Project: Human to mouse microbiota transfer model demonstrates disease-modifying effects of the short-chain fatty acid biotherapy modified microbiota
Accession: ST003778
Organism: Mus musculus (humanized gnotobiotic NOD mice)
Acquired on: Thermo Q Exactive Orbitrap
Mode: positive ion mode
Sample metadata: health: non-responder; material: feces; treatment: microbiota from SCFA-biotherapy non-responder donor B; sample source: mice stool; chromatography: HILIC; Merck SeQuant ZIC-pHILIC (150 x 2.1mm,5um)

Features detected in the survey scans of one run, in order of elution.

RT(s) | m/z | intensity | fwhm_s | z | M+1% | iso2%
488 | 192.0806 | 1.8e6 | 14 | - | - | -
488 | 303.2283 | 1.7e6 | 22 | - | - | -
488 | 298.1651 | 1.7e6 | 25 | - | - | -
488 | 168.1024 | 1.6e6 | 22 | - | - | -
488 | 263.1394 | 1.4e6 | 19 | - | - | -
488 | 202.0871 | 1.2e6 | 13 | - | - | -
489 | 168.0660 | 3.2e6 | 16 | - | - | -
489 | 423.1770 | 2.1e6 | 54 | - | - | -
489 | 171.0850 | 1.5e6 | 40 | - | - | -
489 | 340.1586 | 1.3e6 | 17 | - | - | -
490 | 259.0765 | 1.5e6 | 15 | - | - | -
490 | 411.1775 | 1.3e6 | 20 | - | - | -
491 | 414.1755 | 1.3e6 | 41 | - | - | -
492 | 228.0984 | 5.3e6 | 15 | - | - | -
492 | 377.1453 | 3.3e6 | 16 | - | - | -
492 | 346.1770 | 1.4e6 | 20 | - | - | -
492 | 299.1606 | 1.4e6 | 61 | - | - | -
492 | 441.1885 | 1.3e6 | 60 | - | - | -
493 | 185.0927 | 4.4e6 | 15 | - | - | -
493 | 342.1192 | 2.5e6 | 56 | - | - | -
493 | 257.1016 | 2.0e6 | 24 | - | - | -
493 | 260.0784 | 1.9e6 | 18 | - | - | -
493 | 150.0553 | 1.3e6 | 12 | - | - | -
493 | 373.2336 | 1.3e6 | 34 | - | - | -
493 | 314.1411 | 1.3e6 | 42 | - | - | -
493 | 224.1399 | 5.1e6 | 27 | - | - | -
493 | 313.1189 | 5.0e6 | 16 | - | - | -
493 | 260.1612 | 4.3e6 | 54 | - | - | -
493 | 269.1493 | 3.2e6 | 52 | - | - | -
493 | 397.1627 | 1.6e6 | 66 | - | - | -
494 | 367.1618 | 2.0e6 | 5 | - | - | -
494 | 330.1681 | 1.9e6 | 15 | - | - | -
494 | 335.1242 | 1.7e6 | 44 | - | - | -
494 | 376.2485 | 1.3e6 | 11 | - | - | -
495 | 259.1656 | 2.0e6 | 31 | - | - | -
495 | 317.1370 | 1.3e6 | 15 | - | - | -
495 | 437.3016 | 1.3e6 | 17 | - | - | -
495 | 131.0706 | 1.2e6 | 30 | - | - | -
496 | 322.1772 | 4.3e6 | 18 | 1 | 19 | -
496 | 280.1403 | 3.2e6 | 34 | - | - | -
